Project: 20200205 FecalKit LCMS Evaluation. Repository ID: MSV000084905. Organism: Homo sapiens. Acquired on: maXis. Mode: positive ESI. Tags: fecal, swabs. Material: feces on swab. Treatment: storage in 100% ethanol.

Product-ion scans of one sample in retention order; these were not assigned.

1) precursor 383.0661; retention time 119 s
m/z,INTENSITY
81.0019,10
86.0674,14
116.0418,10
129.0754,7
169.0432,9
173.1081,20
200.0394,9
201.1056,9
212.0711,7
239.0999,7
240.0815,7
262.0879,8
269.1349,6
280.1361,6
336.0948,7
338.1221,7
364.0893,8
366.1475,7
381.1661,15
381.1941,24
381.2242,12
383.0631,100

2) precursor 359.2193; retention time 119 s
m/z,INTENSITY
86.0651,45
118.0601,94
132.0778,45
136.9982,41
163.0158,74
196.1259,43
197.1120,38
201.1000,23
214.1325,44
224.1218,27
225.1093,44
229.1018,38
233.0308,29
242.1357,28
255.0498,41
265.0346,33
283.0472,68
325.0624,44
341.2094,100
342.2010,61
357.1607,24
359.2143,49

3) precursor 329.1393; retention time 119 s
m/z,INTENSITY
86.0646,6
110.0424,4
116.0422,5
120.0547,100
121.0543,11
136.0495,5
146.0683,8
147.0221,5
161.0392,5
182.0607,8
182.1005,7
185.1436,7
195.0414,7
201.1070,7
202.1052,5
210.0954,22
310.1576,5
313.1547,6
327.0912,5
327.1227,6
327.1748,12
329.1414,24

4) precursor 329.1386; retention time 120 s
m/z,INTENSITY
110.0368,3
116.0434,10
120.0545,100
121.0568,9
130.0638,5
136.0529,7
146.0720,6
182.0620,11
182.0962,8
185.1453,4
187.1237,7
210.0930,9
211.1001,3
213.1430,6
263.0882,3
266.1118,5
281.0894,3
283.1270,3
311.1230,3
327.0858,7
327.1738,7
329.1369,34

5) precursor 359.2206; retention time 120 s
m/z,INTENSITY
84.0488,24
86.0674,54
118.0610,94
128.0424,26
132.0801,47
163.0183,65
168.0596,39
196.1255,52
197.1097,35
214.1373,35
215.1253,23
227.0768,28
229.1071,27
237.0353,47
241.0898,27
242.1342,45
283.0486,75
297.1130,23
313.1126,26
341.2101,100
342.1973,41
357.0930,34

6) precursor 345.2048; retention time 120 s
m/z,INTENSITY
86.0648,18
90.0248,14
120.0578,13
136.0519,16
141.0787,32
169.0782,14
186.1030,100
187.1004,14
200.1191,69
201.1023,17
201.1253,17
214.1035,57
228.1176,47
231.1534,28
239.0941,13
255.0569,10
269.0819,11
301.0776,15
328.1716,15
329.1044,11
343.1897,13
345.2075,18

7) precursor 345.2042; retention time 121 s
m/z,INTENSITY
86.0661,54
88.0081,11
116.0424,11
127.0594,18
141.0773,16
166.0654,12
177.0538,11
186.1050,100
187.0840,12
200.1195,96
201.1069,19
212.0534,10
214.1005,97
215.1217,10
228.1183,97
229.1206,15
231.1538,17
241.1420,17
311.1526,12
328.1762,10
343.1253,17
343.1922,14

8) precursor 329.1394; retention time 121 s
m/z,INTENSITY
86.0666,10
116.0453,11
120.0543,100
121.0585,16
123.0177,5
136.0508,13
137.0547,5
165.0331,5
165.0571,4
173.1082,8
182.0624,15
187.1239,10
210.0952,15
235.1249,5
255.1237,5
278.0265,5
283.1341,4
283.1896,5
306.1989,4
327.1462,7
327.1892,8
329.1384,21

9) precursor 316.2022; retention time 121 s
m/z,INTENSITY
84.0129,9
86.0654,71
98.9774,10
102.0646,36
103.0647,9
116.0457,12
123.0914,28
159.0666,12
159.0907,64
173.1082,41
187.0880,62
199.1617,35
200.1656,10
201.1052,14
213.0668,10
226.1055,11
227.1570,33
230.0363,9
239.0868,10
269.0042,9
314.0929,16
316.2003,100

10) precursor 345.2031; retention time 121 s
m/z,INTENSITY
84.0487,8
86.0662,15
116.0419,10
141.0751,9
163.0207,10
183.0910,10
186.1031,86
187.1086,13
200.1206,100
201.1196,9
214.0999,45
228.1183,49
229.1011,8
229.1247,14
231.1568,8
241.1416,11
283.0425,8
311.1488,14
328.1783,10
343.1715,7
343.2014,16
345.2011,25

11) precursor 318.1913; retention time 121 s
m/z,INTENSITY
86.0671,22
87.0245,9
102.0615,16
116.0457,9
118.0606,10
129.0809,10
133.0406,9
143.0612,8
159.0896,100
160.0966,17
173.1088,71
175.0664,8
178.0355,9
187.0876,53
188.0954,8
201.1071,23
216.0993,8
231.1524,18
234.7617,9
257.0783,9
259.0565,8
316.1985,25

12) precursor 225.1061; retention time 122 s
m/z,INTENSITY
84.9257,11
96.0503,10
141.9367,14
145.0525,9
148.0727,10
149.0638,9
153.0811,22
159.9834,15
161.0850,75
162.0877,28
164.0085,10
179.0962,68
190.1017,12
191.0399,12
193.0212,12
202.0934,13
207.0977,12
208.0523,10
211.0538,20
215.1130,12
221.0140,10
225.1044,100

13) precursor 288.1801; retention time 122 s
m/z,INTENSITY
84.0499,8
86.0665,31
110.0443,8
116.0440,7
129.0776,100
132.0758,15
136.0535,12
143.0932,37
144.0968,8
157.0798,32
158.0846,6
160.0293,6
162.0081,6
171.0929,39
177.0537,6
204.0795,6
233.0519,6
233.0813,7
245.1633,6
251.0031,7
271.0813,6
288.1767,11

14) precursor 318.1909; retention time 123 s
m/z,INTENSITY
84.0480,8
86.0658,17
116.0426,6
118.0585,6
132.0793,4
156.0527,4
159.0904,37
165.2118,5
173.0746,6
173.1075,100
174.1090,19
187.0890,24
201.1051,72
202.1089,9
204.0774,4
209.0746,5
212.0884,5
227.1547,4
231.1535,9
316.1104,6
316.1484,14
316.1942,11

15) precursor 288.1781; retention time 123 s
m/z,INTENSITY
86.0658,36
112.0494,7
116.0403,7
129.0771,100
130.0769,7
132.0560,8
132.0777,21
141.0490,6
143.0946,32
157.0741,37
157.1121,9
159.0658,6
160.0543,9
168.0181,7
171.0938,25
226.0735,8
229.0574,9
230.0734,6
243.0674,10
246.1626,7
270.1636,9
271.0624,10

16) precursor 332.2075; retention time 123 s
m/z,INTENSITY
84.0500,19
86.0644,31
88.0449,22
126.0643,17
129.0762,23
159.0690,20
173.1097,99
174.1100,17
187.0870,17
201.1065,100
212.0132,14
215.0660,16
215.1230,21
233.0579,18
239.0889,13
244.0823,19
245.0777,17
313.1641,25
314.1542,16
330.1612,28
330.1999,21
330.6753,15

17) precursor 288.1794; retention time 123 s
m/z,INTENSITY
84.0489,6
86.0664,10
112.0514,6
120.0552,5
129.0775,100
130.0797,13
132.0774,21
143.0943,28
147.0890,6
157.0737,62
158.0692,5
171.0970,28
189.1041,5
214.0272,7
226.0227,6
227.0894,8
231.1555,8
243.0660,5
254.1604,6
268.0735,5
286.1290,5
288.1797,13

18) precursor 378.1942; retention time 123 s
m/z,INTENSITY
119.0254,26
120.0596,11
129.0783,11
136.0511,45
140.0533,11
178.0261,11
183.0936,23
189.0950,11
200.1208,13
203.0549,17
213.0691,11
215.1234,100
216.1229,11
231.1575,15
253.0881,14
261.1100,15
334.1665,17
360.1353,11
361.1769,12
368.6808,11
376.1672,32
378.1939,60

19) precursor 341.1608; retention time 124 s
m/z,INTENSITY
116.0433,7
120.0530,4
123.0145,4
130.0424,4
149.0464,3
155.9863,4
177.0789,9
187.0693,6
188.0755,4
205.0784,11
224.1083,4
241.1002,6
245.1138,7
277.0986,4
295.1415,3
305.1358,4
309.0216,5
325.7156,3
326.0945,4
339.1631,8
339.1791,8
341.1609,100

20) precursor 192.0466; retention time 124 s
m/z,INTENSITY
86.0635,2
108.9607,2
128.0234,16
146.0367,100
147.0388,4
149.9375,3
173.0432,2
192.0472,70

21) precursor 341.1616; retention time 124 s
m/z,INTENSITY
86.0660,9
111.9526,5
114.0374,5
129.0774,5
147.0477,7
182.0717,5
197.1109,6
205.0799,22
206.0627,5
224.1096,6
241.1009,8
242.1022,8
245.1257,5
277.1394,5
283.0436,6
287.1247,7
296.1965,5
299.1062,5
323.1559,4
339.1035,5
339.1382,6
341.1615,100

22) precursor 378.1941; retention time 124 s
m/z,INTENSITY
84.0505,9
86.0647,11
116.0400,14
129.0802,9
136.0500,30
137.0473,9
181.0355,12
181.0685,8
200.1215,19
201.1216,12
215.1198,100
216.1207,10
228.1180,13
233.1100,9
261.1071,11
262.1119,10
287.0800,8
358.1497,10
361.1395,9
376.1324,13
376.1786,9
378.1939,70

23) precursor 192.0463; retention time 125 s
m/z,INTENSITY
128.0245,10
146.0371,100
147.0393,6
192.0465,74

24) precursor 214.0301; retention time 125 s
m/z,INTENSITY
83.0281,10
84.9318,8
103.0026,7
120.0550,13
125.9592,18
129.0366,8
154.0377,10
157.0585,7
161.0259,8
167.0282,8
168.0616,15
168.0850,7
169.0665,16
171.0805,8
183.0169,7
190.0056,8
191.0072,8
192.0189,7
196.0205,6
206.0380,9
207.0993,9
214.0315,100

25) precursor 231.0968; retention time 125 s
m/z,INTENSITY
84.0503,7
129.0760,8
130.0386,17
142.0421,5
143.0497,23
144.0558,9
146.0332,16
158.0753,100
159.0782,20
167.0525,5
168.0600,24
169.0669,7
183.9860,8
185.0883,9
188.0513,28
192.0521,5
196.0514,5
201.9974,7
214.0688,17
215.0695,7
220.0282,16
231.0975,60

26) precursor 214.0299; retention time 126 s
m/z,INTENSITY
84.9281,6
86.0640,6
116.0443,4
125.9618,7
127.0113,4
130.0411,5
131.0437,5
135.0957,7
149.0706,8
153.0143,5
155.0134,5
155.0484,4
165.0313,4
168.0567,11
168.1333,4
172.0131,5
175.0085,4
185.0426,4
190.0657,5
202.0226,6
202.9348,4
214.0308,100

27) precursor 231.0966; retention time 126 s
m/z,INTENSITY
84.0493,7
86.0665,8
102.0592,5
110.9827,5
130.0388,20
143.0488,16
146.0355,17
156.0711,4
157.0636,12
158.0742,100
159.0770,18
168.0595,24
172.1023,7
180.0172,4
183.9896,13
186.0778,4
186.9273,4
188.0515,39
202.9986,5
214.0682,67
220.0279,11
231.0973,98

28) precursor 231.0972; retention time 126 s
m/z,INTENSITY
84.0489,6
86.0643,11
120.0570,6
128.0259,5
129.0759,6
130.0398,10
131.0313,7
131.0440,5
143.0491,13
144.0571,14
147.9958,5
151.0904,6
158.0741,100
159.0780,14
168.0598,18
177.8083,5
188.0536,20
202.0018,5
212.1154,5
214.0653,38
215.0754,9
231.0968,61

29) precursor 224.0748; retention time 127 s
m/z,INTENSITY
86.0636,5
93.0362,3
122.0333,42
123.0403,4
125.0370,3
131.0274,5
144.0597,7
147.0203,4
152.0830,3
159.0237,5
161.1082,3
164.0497,100
165.0514,9
182.0613,99
183.0634,8
189.0839,6
190.1167,3
202.9849,3
205.0792,8
206.0643,23
207.0576,6
224.0739,49

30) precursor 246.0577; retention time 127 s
m/z,INTENSITY
86.0668,14
97.0343,7
107.0241,7
144.0584,7
159.0677,8
168.0246,11
169.0689,17
169.1037,7
170.0956,7
172.9977,12
178.0340,7
191.0132,9
191.0376,10
200.0852,7
203.2060,9
209.0603,7
221.9215,8
224.1020,11
227.0680,23
228.0824,18
229.1054,11
246.0600,100

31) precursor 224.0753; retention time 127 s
m/z,INTENSITY
101.0345,4
122.0336,40
126.0332,5
129.0779,4
138.9863,5
143.0497,4
159.9507,7
161.0872,5
164.0494,80
165.0520,15
176.9852,5
177.0349,4
178.0754,4
179.0979,10
182.0613,100
183.0684,7
194.0921,7
206.0602,27
207.0877,12
208.0749,5
208.1104,6
224.0747,75

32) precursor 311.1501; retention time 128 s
m/z,INTENSITY
84.0136,4
84.0508,5
86.0669,5
93.0407,4
101.0319,6
116.0452,4
127.0118,4
149.0472,6
159.0549,5
178.0809,4
181.0276,10
196.0816,5
211.0913,23
212.0949,4
221.1087,5
241.0973,4
253.0250,4
266.1295,4
294.0896,4
294.1831,5
309.1711,8
311.1485,100

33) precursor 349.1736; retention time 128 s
m/z,INTENSITY
84.0518,5
110.0419,5
129.0424,4
149.0456,9
150.0591,4
164.0701,4
166.0366,4
177.0386,5
192.0913,4
213.0757,6
219.1128,4
225.1098,5
236.0579,4
291.1128,5
295.1247,4
303.1566,4
315.0812,5
321.1944,5
331.1210,4
332.1368,4
347.0782,5
349.1720,100

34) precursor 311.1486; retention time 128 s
m/z,INTENSITY
84.0506,3
114.0387,2
116.0432,2
120.0530,2
138.0707,3
143.0944,3
145.0486,3
175.0664,6
181.0321,4
181.0727,2
192.0438,2
193.0822,4
197.0621,2
211.0905,14
212.0913,2
230.1025,2
251.1452,2
271.0380,2
293.1540,3
309.1284,5
309.1725,3
311.1497,100

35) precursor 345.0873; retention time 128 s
m/z,INTENSITY
123.0185,100
124.0211,10
127.0573,13
136.0535,18
139.0179,10
141.0420,9
163.0167,31
165.0352,14
187.0878,18
201.1041,19
219.0713,10
223.0453,26
224.0502,9
229.1001,9
242.0694,10
246.1353,11
283.0481,12
287.1019,10
328.0844,9
343.1257,11
343.1891,14
345.0891,45

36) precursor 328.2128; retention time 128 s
m/z,INTENSITY
86.0656,28
116.0447,13
120.0547,14
164.0829,15
168.0899,11
175.0960,13
178.0619,10
193.0918,11
196.0909,23
210.0938,25
211.0927,16
211.1244,49
213.0891,10
213.1386,11
215.1213,98
216.1270,17
229.1360,35
256.1052,11
260.0822,10
295.1239,14
326.2001,12
328.2132,100

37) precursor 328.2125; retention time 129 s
m/z,INTENSITY
84.0503,21
86.0670,29
110.0346,11
116.0407,14
120.0535,13
129.0755,12
130.0637,11
136.0520,22
164.0753,13
166.0653,16
169.0534,13
192.0831,19
197.1080,16
205.0559,13
210.0960,39
215.1216,100
229.1373,54
282.0994,16
309.1718,14
326.1190,15
326.1546,16
328.2134,98

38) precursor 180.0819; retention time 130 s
m/z,INTENSITY
80.0172,21
101.0277,7
119.0210,7
129.0141,11
130.9792,7
133.0392,4
134.9154,6
135.0576,5
136.0524,16
149.0828,4
150.0635,18
155.9481,4
180.0831,100

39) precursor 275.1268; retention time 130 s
m/z,INTENSITY
97.0333,6
103.0273,6
129.0785,14
148.0521,13
158.0753,14
176.0415,6
187.0461,7
194.0702,6
206.0541,7
217.0246,7
217.0895,6
220.1008,7
228.0859,14
229.9824,6
239.0779,13
243.0963,6
249.0091,6
253.0618,6
253.7683,8
258.0910,8
258.1566,11
275.1251,100

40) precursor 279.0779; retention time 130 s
m/z,INTENSITY
86.0657,2
92.0191,4
108.0168,8
116.0435,1
122.0433,2
124.0611,17
125.0634,2
129.0773,2
155.9897,19
162.0329,1
164.0501,1
166.0635,1
183.0615,1
186.0141,23
187.0159,3
204.0266,18
213.0931,4
214.1030,1
219.0436,1
235.0496,1
277.1224,1
279.0782,100

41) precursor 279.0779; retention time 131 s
m/z,INTENSITY
86.0657,1
92.0202,7
94.0330,1
108.0166,7
122.0457,1
124.0612,25
125.0649,1
155.9892,19
156.9946,1
186.0134,18
187.0139,1
188.0127,1
196.0650,1
204.0258,18
205.0289,1
213.0969,5
214.0978,1
215.1095,1
279.0782,100

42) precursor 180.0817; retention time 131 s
m/z,INTENSITY
80.0168,14
83.0163,4
94.0345,9
95.9447,3
101.0310,13
107.0429,2
120.0549,6
126.9958,2
134.0675,2
135.0536,2
136.0541,2
138.0493,2
139.9865,2
150.0650,5
159.9496,2
161.0378,2
162.0090,2
162.0657,2
162.0998,2
169.0296,3
169.0642,2
180.0822,100

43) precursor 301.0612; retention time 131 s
m/z,INTENSITY
84.0499,6
86.0668,6
108.0241,3
130.0249,3
130.0616,2
132.0787,5
136.0896,3
144.0557,3
146.0426,5
171.0917,7
172.0590,2
173.0685,2
175.0965,2
183.0686,2
188.0516,5
226.0151,3
247.1263,5
257.1115,2
265.1296,2
270.0627,2
299.1271,3
301.0620,100

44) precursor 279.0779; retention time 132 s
m/z,INTENSITY
92.0193,5
93.0266,1
108.0163,6
122.0451,2
124.0612,19
125.0637,2
155.9890,15
156.9919,1
157.9850,1
186.0135,17
187.0170,1
198.0747,1
204.0258,18
205.0267,1
206.0256,1
213.0954,3
279.0782,100

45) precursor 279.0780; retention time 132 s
m/z,INTENSITY
86.0645,1
92.0192,6
95.0328,1
108.0165,7
122.0446,1
123.0534,1
124.0611,18
125.0640,1
155.9891,16
156.9920,1
186.0133,17
187.0166,1
204.0258,20
205.0286,2
213.0956,5
214.1004,1
279.0783,100

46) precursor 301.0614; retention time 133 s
m/z,INTENSITY
80.0152,2
86.0658,6
120.0534,4
123.0294,2
124.9951,2
134.0348,4
142.0630,3
146.0398,2
203.1219,2
205.1122,2
236.0123,4
237.1260,2
239.0722,2
247.1206,2
256.1143,2
270.0865,2
282.0645,2
282.1160,2
283.0961,4
299.1315,5
299.1909,4
301.0605,100

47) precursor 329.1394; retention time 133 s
m/z,INTENSITY
86.0651,11
91.0230,4
110.0432,4
119.0241,7
120.0555,8
121.0384,4
129.0796,3
134.0360,3
136.0516,100
137.0551,11
148.0886,3
166.0665,10
169.1116,3
185.1434,12
197.1110,9
213.1428,7
229.1382,11
268.0989,4
312.1040,5
327.1256,6
327.1910,5
329.1406,18

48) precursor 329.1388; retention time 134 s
m/z,INTENSITY
86.0667,3
119.0222,9
120.0573,5
134.0344,3
136.0514,100
137.0562,18
169.1128,5
185.1472,2
213.1422,10
215.1201,5
216.1161,2
221.0268,2
229.1417,2
256.0694,3
309.1048,3
310.1093,3
312.1125,3
327.0742,2
327.1274,3
327.1615,4
327.1867,3
329.1391,25

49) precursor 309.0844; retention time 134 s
m/z,INTENSITY
84.0494,7
86.0655,7
93.0045,8
111.0157,13
116.0458,9
129.0310,22
130.9767,11
136.0503,8
139.0139,59
140.0190,7
147.0449,8
159.0359,8
166.0282,9
166.0699,7
170.0379,8
176.9902,6
181.0311,100
182.0332,16
209.1154,9
290.1254,11
291.0738,10
307.1540,14

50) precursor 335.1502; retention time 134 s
m/z,INTENSITY
86.0638,3
120.0532,5
135.0264,3
172.0537,2
174.1103,4
175.0721,3
187.0266,2
190.0643,2
197.0812,2
209.0427,2
217.0830,2
222.0631,3
235.0910,23
236.1006,8
237.0968,3
245.1134,2
264.1316,2
272.0819,2
294.0294,3
333.1254,3
333.1576,3
335.1501,100

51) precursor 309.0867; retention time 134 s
m/z,INTENSITY
81.0014,9
97.0361,11
117.0464,8
120.0534,7
129.0299,12
134.0348,7
136.0530,11
139.0147,100
163.0175,10
172.0598,11
176.9878,11
181.0291,54
182.0497,13
190.0369,11
190.0667,7
201.1063,9
204.1083,7
207.0895,7
243.1273,9
280.9934,8
290.1299,10
307.1577,43

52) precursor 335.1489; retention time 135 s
m/z,INTENSITY
86.0650,10
126.9998,4
134.0689,4
135.0303,3
136.0512,5
175.0693,3
202.0659,3
202.1079,3
205.0758,4
206.0643,4
206.1073,3
224.0727,3
235.0927,22
236.0937,3
237.1093,3
301.1440,3
317.0538,4
320.1356,5
328.1029,4
333.1341,4
333.1819,7
335.1490,100

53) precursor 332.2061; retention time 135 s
m/z,INTENSITY
86.0664,33
120.0566,29
127.0612,28
129.0769,24
132.0767,23
133.0795,22
135.0291,25
138.0669,18
147.0322,18
166.0681,22
173.1078,100
183.0948,19
201.1066,93
202.1110,18
233.1334,42
267.1197,21
286.1225,18
316.1443,19
324.1524,19
330.1166,25
330.1675,24
332.2075,36

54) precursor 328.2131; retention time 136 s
m/z,INTENSITY
86.0646,30
121.0366,12
124.9929,11
136.0507,10
183.1323,18
187.0625,11
197.1098,14
198.1097,14
211.1295,11
213.1414,16
215.1228,84
216.0836,12
229.1364,21
231.1518,11
251.0665,12
257.0960,11
267.0959,14
268.1035,15
305.1402,11
326.1084,12
326.1657,31
328.2128,100

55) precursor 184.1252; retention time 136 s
m/z,INTENSITY
97.9398,15
100.0854,3
101.9227,6
110.0661,3
112.0119,3
113.9358,4
114.1010,30
123.0565,3
126.9172,3
131.9481,3
133.0236,4
137.0384,3
141.9351,21
143.0457,3
146.0012,3
152.0125,3
159.9469,4
165.0677,5
165.1170,3
169.0439,3
173.0418,3
184.1251,100

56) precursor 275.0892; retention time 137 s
m/z,INTENSITY
86.0652,7
128.0418,5
129.0748,7
130.0602,17
157.0520,8
158.0689,6
163.0666,6
167.0494,5
169.0463,6
170.0429,7
182.1399,5
199.0732,10
200.0715,7
209.0441,5
214.0547,7
215.0642,48
216.0710,35
229.0780,13
231.1005,6
257.0824,13
257.1111,6
275.0893,100

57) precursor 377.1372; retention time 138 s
m/z,INTENSITY
86.0650,2
116.0446,1
120.0560,1
133.0752,1
145.0540,1
157.0568,1
170.0517,1
172.0660,5
198.0470,4
200.0627,1
210.0809,1
216.0563,2
218.0924,1
226.0464,1
233.1071,1
233.1496,1
243.0725,31
244.0771,3
261.1096,1
359.1229,2
375.1740,1
377.1379,100

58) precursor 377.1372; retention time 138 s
m/z,INTENSITY
81.0025,1
86.0647,2
99.0152,1
110.0425,1
120.0534,1
129.0792,1
136.0515,2
159.0673,2
172.0664,5
173.0696,3
198.0452,4
199.0509,1
201.0696,2
216.0599,4
233.1479,1
243.0731,34
244.0751,4
359.1246,2
361.1731,1
375.1598,1
375.1911,3
377.1367,100

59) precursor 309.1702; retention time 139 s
m/z,INTENSITY
86.0664,10
96.0138,6
101.0352,4
116.0443,4
120.0552,5
134.0361,4
136.0481,6
150.0679,3
166.0455,5
202.0658,4
209.1103,22
219.0969,4
225.1063,4
231.1149,3
237.0880,3
238.1128,5
245.0246,3
249.1445,3
289.1125,3
291.1007,4
307.1626,14
309.1682,100

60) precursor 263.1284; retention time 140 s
m/z,INTENSITY
84.9305,5
86.0651,50
104.0269,7
115.0266,7
126.0639,5
129.0762,5
131.0297,7
133.0503,5
136.0904,6
150.0353,7
158.0911,8
161.0446,5
163.0608,8
189.9976,6
191.0896,9
220.0833,10
229.0293,5
239.1550,5
246.0590,8
247.0878,8
261.1069,7
263.1265,100

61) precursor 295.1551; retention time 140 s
m/z,INTENSITY
84.0500,11
91.0240,8
104.0260,7
110.0489,6
121.0402,13
129.0778,7
136.0503,100
144.0608,6
145.0387,7
152.0474,6
173.0354,6
176.0526,8
180.0548,7
184.0844,6
248.1276,8
260.1876,6
276.1317,7
278.1238,14
279.1094,9
284.0896,7
285.0027,7
295.1525,66

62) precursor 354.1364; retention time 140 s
m/z,INTENSITY
136.0520,24
150.0324,37
152.0472,39
159.0873,21
164.0507,14
166.0664,15
187.0903,40
188.0928,13
199.0938,15
207.0622,13
225.0693,50
249.0846,16
253.1056,17
263.1066,19
275.1072,22
281.1153,22
292.1299,24
293.1170,15
301.1266,15
310.1409,39
352.1691,18
354.1328,100

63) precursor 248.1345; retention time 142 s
m/z,INTENSITY
85.0333,6
102.0269,4
116.0078,2
118.0600,100
119.0599,6
144.0435,4
156.0494,2
160.0805,3
173.0165,2
180.1505,2
184.0771,6
202.0876,8
203.0905,6
212.1117,2
230.1203,11
236.1000,2
237.0767,2
248.1360,53
